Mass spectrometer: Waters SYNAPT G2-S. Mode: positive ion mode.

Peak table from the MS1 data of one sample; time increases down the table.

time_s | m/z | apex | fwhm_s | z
308 | 102.006 | 4.3e2 | 3 | -
308 | 152.975 | 2.0e2 | 4 | -
308 | 140.062 | 1.4e2 | 5 | -
308 | 111.086 | 1.2e2 | 7 | -
308 | 192.133 | 8.1e1 | 6 | -
308 | 94.958 | 2.1e2 | 6 | -
308 | 184.880 | 1.1e2 | 11 | -
309 | 171.144 | 3.2e2 | 5 | -
309 | 195.118 | 2.8e2 | 4 | -
309 | 187.122 | 8.1e1 | 5 | -
310 | 133.922 | 1.6e2 | 3 | -
310 | 200.141 | 4.3e2 | 14 | -
310 | 220.055 | 1.3e2 | 3 | -
310 | 105.026 | 1.2e2 | 23 | -
310 | 135.073 | 9.8e1 | 4 | -
310 | 191.912 | 9.4e1 | 11 | -
311 | 173.074 | 4.2e2 | 6 | -
311 | 172.970 | 2.0e2 | 4 | -
311 | 139.958 | 1.1e2 | 9 | -
311 | 138.983 | 1.0e2 | 5 | -
311 | 100.925 | 9.5e1 | 4 | -
311 | 191.934 | 3.4e2 | 4 | -
311 | 116.969 | 1.9e2 | 21 | -
311 | 172.127 | 1.5e2 | 14 | -
311 | 112.960 | 1.2e2 | 4 | -
311 | 98.979 | 1.2e2 | 4 | -
312 | 154.977 | 1.4e2 | 4 | -
312 | 170.971 | 1.6e2 | 6 | -
312 | 122.053 | 9.8e1 | 3 | -
312 | 204.112 | 9.1e1 | 3 | -
312 | 303.008 | 6.9e1 | 3 | -
313 | 161.090 | 1.2e2 | 8 | -
313 | 241.883 | 1.2e2 | 7 | -
313 | 161.006 | 2.4e2 | 4 | -
313 | 220.108 | 1.8e2 | 3 | -
313 | 209.978 | 1.8e2 | 3 | -
313 | 166.955 | 1.6e2 | 7 | -
313 | 114.956 | 1.6e2 | 8 | -
313 | 195.997 | 1.5e2 | 7 | -
313 | 99.961 | 1.1e2 | 5 | -
314 | 192.940 | 2.5e2 | 7 | -
314 | 284.294 | 2.2e2 | 3 | -
314 | 197.123 | 2.1e2 | 11 | -
314 | 284.238 | 1.9e2 | 9 | -
314 | 158.080 | 1.4e2 | 4 | -
314 | 89.933 | 1.3e2 | 11 | -
314 | 118.059 | 1.2e2 | 4 | -
314 | 110.002 | 1.1e2 | 10 | -
314 | 131.944 | 9.8e1 | 3 | -
314 | 136.917 | 7.9e1 | 3 | -
314 | 100.949 | 3.2e2 | 4 | -
314 | 209.926 | 1.6e2 | 8 | -
314 | 241.032 | 1.5e2 | 4 | -
314 | 136.105 | 1.0e2 | 8 | -
315 | 140.996 | 1.4e2 | 5 | -
315 | 208.940 | 1.2e2 | 9 | -
315 | 112.984 | 5.8e1 | 6 | -
315 | 173.044 | 3.8e2 | 6 | -
315 | 220.053 | 1.2e2 | 4 | -
317 | 429.246 | 2.8e2 | 11 | -
317 | 118.079 | 1.9e2 | 7 | -
317 | 130.059 | 1.3e2 | 6 | -
317 | 220.932 | 1.2e2 | 5 | -
317 | 281.099 | 1.1e2 | 8 | -
318 | 137.958 | 3.7e2 | 4 | -
318 | 214.137 | 3.0e2 | 5 | -
319 | 219.893 | 1.3e2 | 7 | -
319 | 177.123 | 1.2e2 | 5 | -
319 | 184.880 | 1.9e2 | 3 | -
320 | 183.106 | 2.1e2 | 20 | -
320 | 229.138 | 1.9e2 | 7 | -
320 | 201.883 | 1.8e2 | 9 | -
321 | 192.944 | 2.2e2 | 5 | -
321 | 170.091 | 2.0e2 | 2 | -
321 | 134.935 | 1.9e2 | 4 | -
321 | 130.002 | 1.7e2 | 17 | -
321 | 262.131 | 1.6e2 | 4 | -
321 | 115.955 | 1.5e2 | 3 | -
321 | 112.961 | 1.5e2 | 4 | -
321 | 136.915 | 1.5e2 | 6 | -
321 | 236.935 | 1.4e2 | 5 | -
321 | 102.006 | 2.7e2 | 5 | -
321 | 268.908 | 2.5e2 | 4 | -
321 | 141.977 | 2.3e2 | 6 | -
321 | 192.939 | 2.1e2 | 6 | -
321 | 138.985 | 1.4e2 | 3 | -
321 | 156.072 | 9.9e1 | 4 | -
321 | 125.979 | 3.4e2 | 3 | -
321 | 171.029 | 1.5e2 | 3 | -
322 | 172.127 | 2.0e2 | 10 | -
322 | 140.062 | 1.5e2 | 4 | -
322 | 243.080 | 1.0e2 | 5 | -
322 | 187.120 | 9.0e1 | 3 | -
322 | 209.976 | 8.2e1 | 4 | -
322 | 130.058 | 1.6e2 | 3 | -
322 | 179.060 | 1.5e2 | 4 | -
322 | 208.910 | 8.6e1 | 4 | -
323 | 187.089 | 3.5e2 | 3 | -
323 | 94.958 | 2.5e2 | 6 | -
323 | 114.964 | 2.1e2 | 5 | -
323 | 209.924 | 2.0e2 | 6 | -
323 | 124.950 | 1.4e2 | 11 | -
323 | 177.944 | 1.1e2 | 2 | -
323 | 199.090 | 1.8e2 | 3 | -
323 | 163.033 | 1.8e2 | 5 | -
324 | 218.924 | 1.5e2 | 4 | -
324 | 247.892 | 1.2e2 | 8 | -
324 | 125.102 | 1.1e2 | 3 | -
324 | 258.884 | 8.9e1 | 4 | -
324 | 157.997 | 2.2e2 | 4 | -
324 | 91.048 | 1.5e2 | 4 | -
324 | 184.987 | 1.5e2 | 4 | -
324 | 284.236 | 1.4e2 | 7 | -
325 | 201.883 | 1.8e2 | 7 | -
325 | 145.029 | 1.7e2 | 8 | -
325 | 199.175 | 1.3e2 | 8 | -
325 | 277.102 | 1.3e2 | 6 | -
325 | 218.103 | 9.5e1 | 9 | -
325 | 168.949 | 9.2e1 | 3 | -
325 | 222.110 | 8.9e1 | 4 | -
325 | 133.079 | 2.1e2 | 10 | -
325 | 223.903 | 2.1e2 | 6 | -
325 | 98.964 | 1.4e2 | 3 | -
326 | 239.149 | 2.4e2 | 8 | -
326 | 192.944 | 2.0e2 | 3 | -
326 | 97.954 | 9.4e1 | 5 | -
326 | 138.985 | 8.9e1 | 4 | -
326 | 284.208 | 8.8e1 | 9 | -
327 | 161.090 | 2.1e2 | 8 | -
327 | 89.063 | 1.3e2 | 5 | -
328 | 114.961 | 2.3e2 | 6 | -
328 | 131.922 | 1.9e2 | 4 | -
330 | 126.965 | 3.8e2 | 4 | -
330 | 230.887 | 2.6e2 | 7 | -
330 | 413.274 | 2.3e2 | 11 | -
330 | 115.958 | 1.5e2 | 9 | -
330 | 111.084 | 1.5e2 | 5 | -
330 | 215.086 | 1.4e2 | 11 | -
330 | 138.966 | 1.4e2 | 8 | -
330 | 225.107 | 9.1e1 | 6 | -
330 | 235.023 | 7.9e1 | 6 | -
330 | 239.145 | 3.3e2 | 11 | -
330 | 174.143 | 2.4e2 | 6 | -
330 | 279.863 | 1.8e2 | 12 | -
330 | 171.144 | 3.9e2 | 9 | -
330 | 268.908 | 3.3e2 | 4 | -
330 | 138.981 | 2.3e2 | 6 | -
330 | 236.935 | 1.7e2 | 8 | -
330 | 109.964 | 1.3e2 | 4 | -
330 | 100.925 | 1.0e2 | 5 | -
331 | 192.942 | 2.7e2 | 5 | -
331 | 181.105 | 2.2e2 | 7 | -
331 | 136.925 | 1.4e2 | 10 | -
331 | 213.121 | 7.6e1 | 4 | -
332 | 112.949 | 2.1e2 | 7 | -
332 | 126.980 | 1.6e2 | 15 | -
332 | 218.105 | 1.5e2 | 6 | -
332 | 154.975 | 1.4e2 | 5 | -
332 | 130.058 | 1.3e2 | 7 | -
332 | 260.937 | 1.0e2 | 3 | -
333 | 127.972 | 2.3e2 | 7 | -
334 | 191.937 | 3.5e2 | 4 | -
334 | 140.954 | 1.6e2 | 8 | -
334 | 95.966 | 1.4e2 | 10 | -
334 | 131.944 | 1.7e2 | 12 | -
334 | 222.956 | 1.4e2 | 7 | -
335 | 161.006 | 2.5e2 | 11 | -
335 | 168.950 | 1.5e2 | 2 | -
335 | 136.916 | 1.3e2 | 7 | -
335 | 90.969 | 1.6e2 | 8 | -
335 | 170.091 | 1.6e2 | 13 | -
335 | 172.127 | 1.6e2 | 4 | -
335 | 192.143 | 1.5e2 | 3 | -
335 | 293.109 | 1.2e2 | 7 | -
335 | 367.268 | 1.0e2 | 5 | -
335 | 98.979 | 8.3e1 | 9 | -
335 | 190.929 | 4.3e2 | 3 | -
335 | 156.957 | 1.2e2 | 9 | -
335 | 105.026 | 1.2e2 | 7 | -
335 | 414.277 | 9.2e1 | 6 | -
335 | 301.078 | 3.2e2 | 5 | -
335 | 157.996 | 1.6e2 | 6 | -
335 | 150.909 | 9.5e1 | 3 | -
336 | 187.122 | 2.0e2 | 10 | -
336 | 219.894 | 1.4e2 | 19 | -
337 | 141.978 | 2.5e2 | 12 | -
337 | 118.080 | 1.6e2 | 10 | -
337 | 109.962 | 1.5e2 | 7 | -
337 | 195.116 | 1.2e2 | 8 | -
337 | 144.986 | 1.1e2 | 4 | -
337 | 60.979 | 7.1e1 | 8 | -
337 | 204.111 | 1.1e2 | 4 | -
338 | 181.927 | 4.0e2 | 2 | -
338 | 199.175 | 1.9e2 | 4 | -
338 | 138.956 | 1.5e2 | 6 | -
339 | 268.909 | 2.7e2 | 10 | -
339 | 184.987 | 2.1e2 | 4 | -
339 | 183.091 | 1.4e2 | 3 | -
339 | 127.950 | 1.0e2 | 10 | -
339 | 138.980 | 8.3e1 | 4 | -
339 | 102.006 | 3.3e2 | 9 | -
339 | 149.019 | 2.2e2 | 5 | -
339 | 429.249 | 1.9e2 | 3 | -
339 | 312.327 | 1.8e2 | 21 | -
339 | 170.972 | 3.1e2 | 6 | -
339 | 197.123 | 2.3e2 | 13 | -
339 | 115.000 | 1.4e2 | 6 | -
339 | 140.995 | 1.0e2 | 16 | -
340 | 230.886 | 2.4e2 | 7 | -
340 | 218.926 | 1.9e2 | 13 | -
340 | 117.928 | 1.5e2 | 6 | -
340 | 184.880 | 1.4e2 | 7 | -
340 | 111.084 | 1.4e2 | 9 | -
340 | 134.936 | 1.3e2 | 20 | -
340 | 281.100 | 1.1e2 | 12 | -
342 | 112.069 | 8.2e1 | 5 | -
343 | 130.961 | 3.4e2 | 4 | -
343 | 142.961 | 2.3e2 | 8 | -
343 | 167.912 | 1.4e2 | 6 | -
343 | 100.949 | 2.7e2 | 6 | -
343 | 116.969 | 1.9e2 | 18 | -
343 | 135.985 | 1.5e2 | 5 | -
343 | 302.079 | 1.4e2 | 9 | -
343 | 174.123 | 1.0e2 | 6 | -
344 | 209.924 | 2.2e2 | 10 | -
344 | 192.140 | 1.3e2 | 13 | -
344 | 211.088 | 1.3e2 | 4 | -
344 | 317.050 | 3.1e2 | 6 | -
344 | 279.864 | 1.5e2 | 9 | -
344 | 97.954 | 1.2e2 | 3 | -
344 | 183.092 | 9.8e1 | 3 | -
345 | 215.086 | 2.2e2 | 14 | -
345 | 109.962 | 1.1e2 | 9 | -
345 | 214.914 | 4.3e2 | 3 | -
345 | 114.084 | 2.4e2 | 17 | -
345 | 204.112 | 1.4e2 | 7 | -
346 | 190.929 | 4.3e2 | 7 | -
346 | 170.970 | 1.6e2 | 5 | -
346 | 173.075 | 2.7e2 | 6 | -
346 | 172.128 | 1.7e2 | 4 | -
346 | 201.884 | 1.6e2 | 7 | -
346 | 98.964 | 1.4e2 | 3 | -
346 | 124.949 | 9.3e1 | 3 | -
346 | 181.981 | 8.7e1 | 5 | -
346 | 413.272 | 3.7e2 | 8 | -
346 | 158.091 | 3.6e2 | 6 | -
346 | 201.105 | 2.0e2 | 7 | -
346 | 103.948 | 1.6e2 | 6 | -
346 | 170.092 | 1.3e2 | 11 | -
346 | 126.979 | 9.4e1 | 6 | -
347 | 280.093 | 4.3e2 | 5 | -
347 | 114.965 | 2.0e2 | 4 | -
347 | 245.097 | 1.7e2 | 6 | -
347 | 137.958 | 3.5e2 | 7 | -
347 | 156.957 | 1.6e2 | 5 | -
347 | 279.860 | 1.3e2 | 4 | -
347 | 140.961 | 1.1e2 | 11 | -
347 | 208.942 | 8.7e1 | 6 | -
348 | 191.136 | 3.6e2 | 4 | -
348 | 229.101 | 1.5e2 | 6 | -
348 | 161.089 | 1.4e2 | 4 | -
348 | 268.912 | 1.3e2 | 6 | -
348 | 211.091 | 9.9e1 | 7 | -
349 | 127.974 | 2.1e2 | 13 | -
349 | 130.002 | 1.9e2 | 4 | -
349 | 99.962 | 1.7e2 | 10 | -
349 | 184.881 | 1.1e2 | 2 | -
349 | 92.959 | 1.1e2 | 2 | -
349 | 145.077 | 8.9e1 | 5 | -
349 | 193.154 | 6.7e1 | 4 | -
349 | 141.976 | 2.0e2 | 11 | -
349 | 144.075 | 4.0e2 | 7 | -
349 | 204.112 | 1.6e2 | 3 | -
349 | 309.937 | 1.3e2 | 6 | -
350 | 114.959 | 3.0e2 | 3 | -
350 | 138.983 | 1.6e2 | 6 | -
350 | 120.005 | 9.8e1 | 4 | -
350 | 192.934 | 9.7e1 | 4 | -
350 | 414.276 | 8.4e1 | 7 | -
350 | 89.053 | 1.9e2 | 5 | -
350 | 152.974 | 1.3e2 | 8 | -
350 | 135.038 | 9.8e1 | 7 | -
350 | 100.925 | 8.2e1 | 8 | -
350 | 199.177 | 6.8e1 | 5 | -
351 | 214.138 | 2.1e2 | 14 | -
351 | 247.890 | 8.8e1 | 6 | -
351 | 225.106 | 2.6e2 | 17 | -
351 | 215.121 | 2.0e2 | 9 | -
351 | 154.976 | 1.1e2 | 3 | -
352 | 321.131 | 1.5e2 | 7 | -
352 | 167.912 | 1.2e2 | 4 | -
352 | 201.108 | 8.8e1 | 2 | -
352 | 115.959 | 6.9e1 | 4 | -
352 | 182.957 | 2.7e2 | 13 | -
352 | 97.954 | 1.9e2 | 11 | -
352 | 328.237 | 1.7e2 | 3 | -
352 | 383.265 | 1.2e2 | 6 | -
353 | 105.027 | 2.0e2 | 11 | -
353 | 258.883 | 1.1e2 | 6 | -
353 | 138.958 | 1.3e2 | 11 | -
355 | 218.926 | 1.7e2 | 4 | -
355 | 177.122 | 1.4e2 | 5 | -
355 | 199.175 | 1.2e2 | 6 | -
355 | 413.278 | 1.1e2 | 5 | -
355 | 122.054 | 1.1e2 | 7 | -
355 | 222.957 | 1.1e2 | 4 | -
356 | 181.104 | 2.0e2 | 12 | -
356 | 145.029 | 1.9e2 | 6 | -
356 | 172.971 | 1.8e2 | 6 | -
356 | 122.089 | 7.4e1 | 6 | -
356 | 195.908 | 4.0e2 | 10 | -
356 | 89.933 | 2.6e2 | 6 | -
356 | 110.001 | 1.5e2 | 7 | -
357 | 158.090 | 3.1e2 | 4 | -
357 | 151.916 | 2.2e2 | 8 | -
357 | 93.967 | 1.9e2 | 7 | -
357 | 131.943 | 1.9e2 | 6 | -
357 | 161.091 | 1.7e2 | 8 | -
357 | 223.904 | 1.5e2 | 4 | -
357 | 429.247 | 1.4e2 | 10 | -
357 | 103.949 | 2.4e2 | 6 | -
357 | 140.062 | 2.1e2 | 5 | -
357 | 138.964 | 1.6e2 | 3 | -
357 | 199.143 | 1.3e2 | 12 | -
357 | 195.997 | 8.1e1 | 5 | -
358 | 301.073 | 3.9e2 | 7 | -
359 | 247.889 | 1.0e2 | 6 | -
359 | 133.059 | 7.8e1 | 4 | -
359 | 111.961 | 2.6e2 | 6 | -
360 | 171.144 | 4.2e2 | 2 | -
360 | 231.116 | 4.2e2 | 11 | -
360 | 413.272 | 3.0e2 | 7 | -
360 | 114.964 | 2.6e2 | 8 | -
360 | 236.937 | 2.2e2 | 6 | -
360 | 189.016 | 1.1e2 | 3 | -
360 | 177.125 | 7.2e1 | 2 | -
360 | 126.965 | 3.0e2 | 4 | -
360 | 204.110 | 1.9e2 | 8 | -
360 | 302.078 | 1.8e2 | 6 | -
360 | 247.092 | 1.2e2 | 3 | -
361 | 182.957 | 3.3e2 | 6 | -
361 | 142.960 | 2.1e2 | 3 | -
361 | 135.984 | 1.5e2 | 6 | -
361 | 211.089 | 1.4e2 | 6 | -
361 | 279.862 | 1.4e2 | 4 | -
361 | 157.078 | 4.3e2 | 10 | -
361 | 194.112 | 4.4e2 | 2 | -
361 | 197.122 | 1.7e2 | 3 | -
361 | 98.979 | 1.4e2 | 4 | -
362 | 114.084 | 3.3e2 | 11 | -
362 | 118.078 | 1.3e2 | 4 | -
362 | 91.048 | 1.0e2 | 4 | -
362 | 166.954 | 2.1e2 | 6 | -
362 | 245.097 | 1.2e2 | 6 | -
363 | 156.036 | 4.0e2 | 8 | -
363 | 116.969 | 2.6e2 | 4 | -
363 | 197.125 | 2.1e2 | 4 | -
363 | 131.923 | 2.1e2 | 4 | -
363 | 199.178 | 1.9e2 | 5 | -
363 | 138.967 | 1.9e2 | 6 | -
363 | 429.243 | 1.4e2 | 3 | -
363 | 201.883 | 1.2e2 | 17 | -
363 | 182.128 | 8.9e1 | 7 | -
364 | 140.994 | 1.6e2 | 4 | -
364 | 122.054 | 1.2e2 | 10 | -
364 | 126.981 | 1.1e2 | 5 | -
364 | 181.104 | 2.0e2 | 19 | -
364 | 114.959 | 1.9e2 | 4 | -
364 | 284.294 | 1.7e2 | 7 | -
364 | 92.959 | 1.5e2 | 4 | -
364 | 161.091 | 1.3e2 | 3 | -
364 | 82.006 | 9.6e1 | 6 | -
365 | 268.909 | 4.0e2 | 6 | -
365 | 138.957 | 1.4e2 | 8 | -
365 | 183.108 | 3.3e2 | 16 | -
365 | 131.944 | 1.8e2 | 9 | -
365 | 312.328 | 1.7e2 | 11 | -
365 | 98.963 | 1.3e2 | 8 | -
365 | 134.936 | 1.0e2 | 14 | -
366 | 158.091 | 4.1e2 | 9 | -
366 | 233.071 | 1.6e2 | 6 | -
366 | 187.121 | 1.2e2 | 7 | -
366 | 112.960 | 1.1e2 | 8 | -
368 | 200.140 | 3.6e2 | 7 | -
368 | 195.909 | 3.3e2 | 8 | -
368 | 149.017 | 2.7e2 | 5 | -
368 | 103.948 | 1.5e2 | 6 | -
368 | 97.985 | 1.5e2 | 8 | -
368 | 141.977 | 3.8e2 | 4 | -
368 | 172.971 | 1.7e2 | 11 | -
368 | 177.944 | 9.2e1 | 5 | -
370 | 229.137 | 3.4e2 | 8 | -
370 | 218.926 | 2.6e2 | 2 | -
370 | 130.152 | 1.5e2 | 10 | -
370 | 170.091 | 1.3e2 | 13 | -
370 | 124.080 | 1.2e2 | 6 | -
370 | 156.955 | 1.2e2 | 8 | -
370 | 423.229 | 1.2e2 | 6 | -
370 | 136.069 | 9.1e1 | 7 | -
370 | 173.074 | 4.3e2 | 15 | -
